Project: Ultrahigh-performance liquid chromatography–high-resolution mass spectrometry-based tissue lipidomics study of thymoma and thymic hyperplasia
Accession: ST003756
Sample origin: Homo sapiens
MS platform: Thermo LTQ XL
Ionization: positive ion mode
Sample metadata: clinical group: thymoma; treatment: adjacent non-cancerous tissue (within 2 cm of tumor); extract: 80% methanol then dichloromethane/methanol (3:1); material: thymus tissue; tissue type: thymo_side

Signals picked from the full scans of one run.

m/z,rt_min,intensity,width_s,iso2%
429.437,15.43,7.9e3,11,-
830.662,15.45,3.1e4,7,14
338.328,15.45,1.2e4,11,-
869.720,15.45,1.0e4,19,-
964.795,15.45,9.9e3,20,-
867.704,15.45,9.6e3,59,-
199.979,15.46,1.1e4,9,-
863.752,15.48,2.1e4,33,-
878.743,15.48,1.4e4,37,-
429.415,15.48,9.9e3,23,-
814.691,15.49,2.9e4,12,-
762.659,15.49,2.7e4,17,-
384.358,15.49,2.7e4,40,-
436.341,15.49,1.7e4,68,-
881.762,15.49,7.3e3,14,-
944.826,15.51,2.3e4,38,-
911.708,15.51,1.3e4,13,-
864.764,15.53,4.1e4,46,-
250.956,15.53,2.2e4,70,-
921.752,15.53,1.7e4,12,-
338.330,15.53,1.1e4,15,-
895.735,15.54,2.4e4,34,-
750.659,15.54,1.1e4,13,-
909.694,15.57,1.1e4,20,-
922.751,15.57,9.4e3,35,-
945.830,15.59,1.7e4,22,-
144.102,15.59,1.2e4,17,-
936.821,15.59,9.4e3,48,-
385.340,15.59,7.5e3,30,-
937.725,15.59,7.3e3,29,-
894.722,15.60,1.5e4,34,-
920.736,15.60,1.3e4,15,-
198.111,15.62,1.5e4,12,-
965.801,15.62,7.7e3,20,-
123.055,15.64,5.9e4,345,-
919.736,15.65,2.2e4,14,-
866.722,15.65,1.9e4,20,-
840.706,15.65,1.8e4,13,-
199.973,15.65,9.2e3,6,-
384.374,15.65,7.5e3,7,-
942.811,15.67,3.9e4,16,-
920.310,15.67,2.3e4,17,62
897.692,15.67,8.5e3,8,-
935.709,15.67,8.3e3,15,-
134.987,15.67,7.3e3,12,-
116.143,15.68,6.6e4,92,-
104.070,15.68,1.2e4,41,-
942.752,15.68,1.1e4,6,42
800.747,15.68,7.7e3,16,-
913.666,15.68,7.4e3,12,-
712.644,15.70,2.9e4,14,-
897.751,15.70,1.5e4,14,-
776.674,15.70,1.0e4,8,-
738.660,15.72,3.8e4,11,-
104.107,15.72,2.0e4,41,-
130.159,15.73,2.6e4,36,-
152.071,15.73,1.0e4,48,-
434.323,15.73,8.3e3,49,-
867.724,15.75,1.2e4,19,-
898.755,15.75,1.1e4,13,-
808.701,15.75,8.3e3,8,-
785.604,15.75,7.2e3,10,-
407.332,15.77,5.9e4,155,-
198.112,15.77,1.5e4,9,-
199.976,15.77,1.1e4,23,-
837.636,15.78,1.4e4,9,-
769.630,15.78,1.2e4,10,-
811.621,15.78,8.0e3,10,-
844.739,15.80,4.6e4,13,21
893.799,15.80,4.1e4,25,-
821.661,15.80,1.6e4,9,-
324.217,15.80,9.7e3,35,-
795.645,15.80,8.5e3,15,-
141.113,15.81,8.2e3,21,-
457.399,15.81,7.3e3,64,-
918.812,15.85,7.8e4,33,-
892.796,15.85,7.2e4,23,-
867.783,15.86,9.9e3,19,-
847.678,15.88,1.9e4,8,-
863.652,15.88,1.2e4,11,-
111.091,15.89,8.5e3,13,-
873.693,15.91,2.1e4,13,19
752.675,15.93,1.5e4,24,-
198.115,15.93,1.4e4,5,-
384.373,15.93,1.1e4,16,-
848.681,15.93,7.9e3,15,-
887.752,15.93,7.1e3,15,-
899.709,15.94,8.0e4,8,16
908.748,15.94,3.6e4,14,-
776.748,15.94,1.1e4,6,-
199.972,15.94,1.0e4,10,-
915.683,15.96,6.5e4,10,-
918.754,15.96,4.1e4,15,-
994.329,15.96,3.2e4,11,61
113.107,15.96,1.3e4,43,-
949.724,15.96,7.8e3,8,-
965.698,15.96,7.6e3,7,-
384.336,15.97,3.4e4,28,-
457.435,15.97,2.3e4,69,-
972.799,15.97,1.3e4,9,-
894.721,15.97,1.2e4,9,-
485.467,15.99,2.0e4,64,-
829.706,15.99,1.7e4,19,-
847.821,15.99,1.1e4,8,-
1128.315,15.99,1.1e4,11,-
885.672,15.99,1.0e4,15,-
199.978,15.99,9.9e3,10,-
898.777,15.99,9.0e3,16,-
802.764,16.00,4.1e4,9,17
889.666,16.00,1.6e4,14,-
1129.316,16.02,1.3e4,12,68
997.326,16.04,1.2e4,13,-
779.694,16.04,1.1e4,22,-
429.392,16.04,9.7e3,17,-
221.060,16.05,3.4e4,68,-
947.844,16.05,8.9e3,45,-
794.724,16.07,1.6e4,4,-
429.415,16.07,1.2e4,16,-
910.753,16.07,7.7e3,16,-
882.751,16.08,2.4e4,13,-
925.723,16.08,1.3e4,10,-
740.676,16.10,5.5e4,8,-
813.636,16.10,1.5e4,7,-
894.800,16.10,1.5e4,23,-
384.365,16.10,1.4e4,9,-
384.328,16.10,1.2e4,16,-
830.724,16.10,1.0e4,13,-
771.646,16.10,7.7e3,8,-
384.358,16.12,3.7e4,14,-
823.678,16.12,3.0e4,7,-
856.738,16.12,2.7e4,8,-
778.691,16.12,2.3e4,21,-
121.120,16.12,1.6e4,13,-
894.824,16.12,1.2e4,12,-
130.086,16.12,1.1e4,17,-
429.420,16.12,1.0e4,44,-
429.394,16.12,1.0e4,6,-
385.360,16.12,9.8e3,28,-
920.826,16.13,3.0e4,29,-
163.227,16.13,2.4e4,5,-
839.652,16.13,2.2e4,8,-
883.757,16.13,1.0e4,13,-
1185.038,16.13,1.0e4,7,-
724.718,16.13,9.6e3,18,-
926.727,16.13,8.0e3,8,-
974.819,16.13,7.8e3,9,-
849.694,16.15,6.3e4,6,13
804.706,16.15,2.0e4,12,-
797.662,16.15,1.6e4,7,-
894.812,16.15,1.6e4,18,-
946.842,16.15,1.4e4,45,-
1179.874,16.15,1.4e4,9,36
821.729,16.15,1.3e4,12,-
970.784,16.15,1.3e4,8,-
848.756,16.15,1.2e4,8,-
831.728,16.15,8.4e3,18,-
1015.809,16.15,7.9e3,8,-
865.668,16.16,5.1e4,6,-
1120.876,16.16,8.2e3,4,-
874.779,16.18,2.8e4,7,-
866.782,16.18,1.8e4,19,-
384.325,16.18,1.2e4,21,-
896.688,16.19,1.9e4,13,-
199.975,16.19,1.9e4,15,-
844.701,16.19,1.3e4,5,-
205.086,16.19,1.1e4,89,-
223.149,16.19,8.0e3,29,-
360.362,16.19,7.1e3,27,-
897.806,16.21,4.8e4,6,-
870.723,16.21,3.5e4,9,20
198.112,16.21,3.1e4,8,-
940.795,16.21,1.1e4,16,-
1150.885,16.21,1.1e4,9,-
799.894,16.21,1.1e4,30,-
102.757,16.22,4.6e4,9,-
1069.349,16.22,2.6e4,9,49
871.793,16.22,2.5e4,9,-
199.972,16.22,2.1e4,5,-
974.817,16.22,2.0e4,16,-
899.808,16.22,1.9e4,8,-
102.869,16.22,1.7e4,5,-
224.196,16.22,1.6e4,10,-
429.479,16.22,1.3e4,11,-
121.120,16.22,1.3e4,8,-
897.705,16.22,1.2e4,8,-
217.692,16.22,1.2e4,10,-
224.446,16.22,8.8e3,11,-
618.449,16.22,7.8e3,12,-
339.336,16.22,7.7e3,13,-
280.264,16.22,7.3e3,6,-
891.684,16.24,8.2e4,15,-
1068.348,16.24,2.0e4,9,-
897.832,16.24,1.5e4,5,-
1151.888,16.24,1.3e4,7,-
755.695,16.24,1.1e4,17,-
966.322,16.24,1.0e4,14,-
951.741,16.24,9.7e3,12,-
102.309,16.25,4.6e4,5,-
871.737,16.25,4.5e4,8,-
896.832,16.25,2.5e4,9,33
